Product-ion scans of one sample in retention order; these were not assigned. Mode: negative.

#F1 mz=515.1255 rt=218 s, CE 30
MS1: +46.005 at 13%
502.2146,22
471.1522,14
353.0877,15
341.0660,30
323.0738,27
281.0477,21
191.0558,54
179.0332,39
173.0454,30
161.0241,100

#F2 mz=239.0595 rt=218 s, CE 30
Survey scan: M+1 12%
159.1014,100
113.0979,82

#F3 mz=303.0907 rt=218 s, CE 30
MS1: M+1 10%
303.0891,100
162.0287,16

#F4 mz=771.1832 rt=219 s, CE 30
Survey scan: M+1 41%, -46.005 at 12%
531.1173,7
239.0597,100

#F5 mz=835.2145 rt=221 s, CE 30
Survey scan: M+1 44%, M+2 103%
531.1089,6
303.0907,100
185.4002,3

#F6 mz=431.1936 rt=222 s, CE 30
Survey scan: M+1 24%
153.0946,100

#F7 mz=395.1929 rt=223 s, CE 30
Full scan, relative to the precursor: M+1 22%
187.1352,100

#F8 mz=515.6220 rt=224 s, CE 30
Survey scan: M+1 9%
354.0889,9
353.0891,17
341.0636,4
255.0646,7
192.0600,16
191.0558,100
179.0345,44
173.0466,22
162.0287,10
161.0247,44
136.0479,9
135.0436,29

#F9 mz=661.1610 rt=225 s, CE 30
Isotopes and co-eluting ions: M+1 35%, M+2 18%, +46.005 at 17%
625.1408,7
303.2054,3
303.0910,100
300.0274,2

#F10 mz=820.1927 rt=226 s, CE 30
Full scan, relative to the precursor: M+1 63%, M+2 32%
820.1887,21
658.1591,20
547.0925,100
515.1198,6
466.0928,17
385.0611,37
367.0506,6
353.0878,48
304.0945,31
303.0914,73
272.0893,10
192.9965,25
191.0559,28
179.0361,5

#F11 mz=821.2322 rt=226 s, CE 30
548.0925,6
547.0881,3
515.1204,4
386.0633,2
354.0911,2
353.0886,3
305.2130,4
305.1948,3
305.1066,100
305.0702,39
304.0942,3
303.0910,7
192.9965,2
191.0562,3

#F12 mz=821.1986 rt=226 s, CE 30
821.1955,2
548.0961,4
547.0919,2
515.1197,4
354.0912,3
353.0868,4
305.2283,2
305.1884,2
305.1066,100
305.0703,28
304.0934,3
303.0912,3
192.9960,2
191.0565,2

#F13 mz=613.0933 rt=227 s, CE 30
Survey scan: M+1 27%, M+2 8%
515.1201,25
451.0675,3
353.9921,2
353.0876,100
191.0555,26
179.0344,22
173.0456,11
161.0262,4

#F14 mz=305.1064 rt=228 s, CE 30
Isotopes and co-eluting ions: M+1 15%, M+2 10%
305.1076,100
225.1099,9

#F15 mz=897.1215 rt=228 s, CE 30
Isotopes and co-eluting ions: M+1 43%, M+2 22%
516.1211,4
515.1208,16
382.0568,1
381.1316,3
380.9924,100
353.0909,1
301.1360,2
301.0356,87
300.9655,3

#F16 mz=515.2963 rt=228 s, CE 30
353.0883,18
335.0775,4
191.1527,1
191.0560,100
179.1285,1
179.0348,78
173.0453,36
161.0242,8
155.0347,4
137.0241,1
135.0448,24
134.0369,1

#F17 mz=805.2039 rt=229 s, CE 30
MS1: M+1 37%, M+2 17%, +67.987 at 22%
516.1257,5
515.1202,21
353.0885,7
289.7130,1
289.0759,100

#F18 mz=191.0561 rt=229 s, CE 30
109.0292,100

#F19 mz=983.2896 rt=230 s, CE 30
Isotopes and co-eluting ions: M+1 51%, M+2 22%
467.6798,1
467.3000,2
467.2805,2
467.1602,100
467.0909,1
467.0475,3
467.0244,1
465.1442,2

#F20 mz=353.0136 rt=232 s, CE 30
191.1470,3
191.1298,3
191.0562,100
179.0353,30
173.0459,10
161.0257,4
155.0321,2
153.0188,3
137.0224,2
135.0449,73
134.0381,7
133.0285,2
127.0380,2
111.0455,4

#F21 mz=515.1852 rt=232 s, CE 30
353.0881,24
335.0770,2
191.1526,2
191.0559,100
179.1288,1
179.0347,92
173.0453,54
161.0241,6
155.0347,5
137.0242,2
135.0447,24

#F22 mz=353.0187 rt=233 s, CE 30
191.0560,100
179.0361,24
178.8845,2
173.0460,14
171.0299,3
161.0237,6
155.0336,3
135.0449,96
134.0367,8

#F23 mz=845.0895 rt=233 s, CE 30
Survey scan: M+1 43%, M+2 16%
516.1241,8
515.1198,22
380.9932,67
353.0888,6
301.0355,100

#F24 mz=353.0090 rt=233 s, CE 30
301.9619,1
191.0562,100
179.0345,32
173.0450,12
161.0246,6
137.0233,4
135.0448,83
134.0382,4
133.0296,3
127.0397,8
111.0441,5

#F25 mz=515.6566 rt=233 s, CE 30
354.0916,30
353.0879,19
336.0835,3
192.0592,36
191.1334,3
191.0559,100
180.0381,46
179.0347,96
174.0488,28
173.0452,81
161.0242,5
155.0342,6
136.0481,10
135.0446,21

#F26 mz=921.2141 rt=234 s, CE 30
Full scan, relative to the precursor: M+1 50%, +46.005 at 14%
516.1241,2
515.1218,8
406.4191,1
405.2251,3
405.1994,2
405.0869,100
403.9786,1
353.0864,4
192.0359,1

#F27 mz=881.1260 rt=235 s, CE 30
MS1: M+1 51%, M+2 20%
516.1189,4
515.1216,8
365.6516,2
365.1187,1
364.9979,100
301.0343,3
285.0411,30

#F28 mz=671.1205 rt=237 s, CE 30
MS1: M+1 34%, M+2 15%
671.1201,16
509.0872,100
353.0877,55
335.0780,14
335.0349,57
317.0253,13
291.0470,25
273.0341,95
260.0015,24
247.0553,78
216.0113,18
191.0562,68
179.0345,19
173.0445,33

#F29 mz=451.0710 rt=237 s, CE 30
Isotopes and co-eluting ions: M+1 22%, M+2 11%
451.0707,100
353.0985,86
341.1015,75
338.0785,51
326.0800,84
309.0787,55
282.0919,55

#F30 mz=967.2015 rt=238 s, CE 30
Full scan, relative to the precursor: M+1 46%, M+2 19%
463.0905,1
451.4159,1
451.2087,3
451.1942,1
451.1650,4
451.0713,100
353.0894,1

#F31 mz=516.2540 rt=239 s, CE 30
354.0909,26
353.0875,17
192.0593,43
191.0559,100
180.0384,49
179.1287,2
179.0347,87
174.0487,35
173.0452,77
162.0276,3
161.0239,7
155.0352,5
136.0485,10
135.0447,23

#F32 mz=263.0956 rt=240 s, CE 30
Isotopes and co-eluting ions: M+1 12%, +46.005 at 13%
133.0690,100

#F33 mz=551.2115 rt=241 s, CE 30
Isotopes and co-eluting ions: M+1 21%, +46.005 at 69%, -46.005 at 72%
551.2122,16
505.2075,17
389.1770,60
388.1659,10
353.0873,21
341.1408,100
311.1277,30
205.0878,17
191.0569,19
179.0347,11
173.0472,9
161.0243,37
103.0392,10

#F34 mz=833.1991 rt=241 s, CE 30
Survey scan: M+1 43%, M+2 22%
515.1247,2
317.0705,100
183.9606,1

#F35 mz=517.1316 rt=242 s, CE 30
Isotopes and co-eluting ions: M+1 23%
473.1471,13
355.0933,6
193.0607,5
192.0589,7
191.0563,16
181.0396,7
180.0386,7
179.0352,21
175.0512,5
174.0485,5
173.0458,12
161.0242,100
135.0445,9
133.0294,7

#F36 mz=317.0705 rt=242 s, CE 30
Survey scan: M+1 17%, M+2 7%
317.1022,100

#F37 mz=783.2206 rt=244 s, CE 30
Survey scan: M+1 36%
624.9961,1
267.2025,2
267.1830,2
267.1633,1
267.0907,100

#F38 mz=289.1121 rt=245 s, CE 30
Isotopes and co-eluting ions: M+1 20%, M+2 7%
289.1133,100

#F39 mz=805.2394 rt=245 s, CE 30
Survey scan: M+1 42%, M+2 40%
515.1212,2
290.9057,1
290.7208,1
290.1106,1
289.3282,1
289.2211,2
289.1886,2
289.1118,100
289.0740,15
287.0956,4
267.0928,2
173.0479,1

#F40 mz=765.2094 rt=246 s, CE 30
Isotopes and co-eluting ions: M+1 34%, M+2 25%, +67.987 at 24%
765.2139,19
523.2167,4
497.1102,3
353.0894,3
289.1129,6
289.0746,2
268.2888,1
267.1891,3
267.0909,100

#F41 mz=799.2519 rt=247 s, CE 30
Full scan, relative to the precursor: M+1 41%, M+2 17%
487.1625,2
289.1119,6
267.2064,1
267.1923,3
267.1762,2
267.0912,100
173.0444,1

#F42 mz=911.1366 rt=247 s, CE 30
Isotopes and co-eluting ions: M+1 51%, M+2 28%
395.0090,100
335.2467,1
315.0526,77
291.1119,3
289.1108,6
267.0937,3

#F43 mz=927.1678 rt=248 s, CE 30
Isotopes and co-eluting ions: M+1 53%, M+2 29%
395.3790,3
395.1247,2
395.0086,100
316.2987,2
315.3631,2
315.1790,4
315.1518,3
315.0517,95
291.1090,4
289.1098,11

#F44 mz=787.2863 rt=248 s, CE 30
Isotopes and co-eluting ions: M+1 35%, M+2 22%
546.1045,2
290.1104,2
289.2252,1
289.1118,100
289.0750,4
289.0345,1
267.0888,6

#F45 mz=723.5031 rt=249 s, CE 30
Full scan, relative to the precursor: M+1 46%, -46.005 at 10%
677.6878,2
677.6658,3
677.6337,2
677.6196,2
677.4993,100
677.3120,2
451.3279,3
289.1129,9

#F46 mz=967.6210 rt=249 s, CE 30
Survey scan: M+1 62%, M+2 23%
967.6187,2
395.0094,1
289.9143,2
289.2371,1
289.2120,4
289.1120,100

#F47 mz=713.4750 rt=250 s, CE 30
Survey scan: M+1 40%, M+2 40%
713.4754,100
677.4971,8
395.0108,6
289.1107,7

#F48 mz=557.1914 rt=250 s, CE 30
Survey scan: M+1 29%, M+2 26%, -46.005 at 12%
557.1922,100
419.0450,2
395.1365,3
315.0514,3
289.1116,3
276.3026,1
267.0891,1
259.2820,1
256.9968,6
161.0227,2

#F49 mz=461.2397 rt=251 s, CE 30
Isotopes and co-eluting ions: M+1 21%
197.0834,100

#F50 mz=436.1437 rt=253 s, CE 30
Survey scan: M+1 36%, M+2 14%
356.1915,39
164.0713,100

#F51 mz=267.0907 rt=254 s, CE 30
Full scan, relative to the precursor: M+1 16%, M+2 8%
187.1340,100

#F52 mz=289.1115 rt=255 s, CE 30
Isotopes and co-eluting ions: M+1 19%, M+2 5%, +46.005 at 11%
289.1118,100
245.0797,18
217.0505,19
201.0559,20
200.1113,9
187.0757,17
187.0393,30
186.0692,26
183.0459,20
159.0435,38

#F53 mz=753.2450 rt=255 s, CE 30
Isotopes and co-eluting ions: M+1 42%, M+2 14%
753.2476,100
721.2202,25
673.2920,7
641.2601,14
630.1797,37
616.8597,4
616.1625,50
609.2328,14
565.2461,16
550.2239,11
504.1766,7
396.9926,3

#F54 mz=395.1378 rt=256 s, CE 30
395.1382,43
315.0515,74
300.0279,37
287.0526,5
272.0318,5
271.0247,11
269.0471,4
256.0387,4
241.0024,3
198.9926,4
193.0135,10
165.0190,100
138.9698,3
121.0300,23

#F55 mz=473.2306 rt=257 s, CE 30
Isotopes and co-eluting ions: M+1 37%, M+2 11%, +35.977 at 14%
245.0913,100
227.1308,15
203.0829,94
161.0254,10
116.0503,13

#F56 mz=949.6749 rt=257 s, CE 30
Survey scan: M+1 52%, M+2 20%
949.6765,13
904.8920,2
903.8822,2
903.8585,1
903.8292,5
903.6677,100
903.3981,2
469.4265,1

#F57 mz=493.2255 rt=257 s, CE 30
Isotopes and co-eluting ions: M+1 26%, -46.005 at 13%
447.2249,30
415.2248,4
315.1797,10
211.1361,24
179.0340,17
161.0457,18
161.0238,100
149.0471,8
131.0351,15
113.0248,14
101.0235,13

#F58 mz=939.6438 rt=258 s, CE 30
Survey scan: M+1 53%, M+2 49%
939.6437,100
903.6763,3

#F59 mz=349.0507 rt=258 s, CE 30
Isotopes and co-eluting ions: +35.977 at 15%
262.0550,25
250.0551,24
248.0375,10
247.0339,12
234.0231,100
221.0274,8
218.0284,7
216.0139,9
202.0332,19
201.9971,27
188.0157,10
174.0023,30
168.0425,7

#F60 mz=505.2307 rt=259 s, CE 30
417.2494,18
306.1002,7
253.0910,23
223.1337,100
205.1228,23

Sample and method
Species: Ipomoea batatas
MS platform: Shimadzu LCMS-9030
Preparation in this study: Leaves ground in liquid nitrogen, extracted with 80% ice-cold methanol, sonicated, centrifuged, filtered (0.22 µm). Reversed-phase C18 UHPLC, Shimadzu LCMS-9030 qTOF, negative mode.
Method: reversed-phase C18, negative mode, Shimadzu LCMS-9030 qTOF
Strain: Blesbok
Extract: 80% methanol
Material: leaves
This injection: sample source: leaves Biological Replication
Data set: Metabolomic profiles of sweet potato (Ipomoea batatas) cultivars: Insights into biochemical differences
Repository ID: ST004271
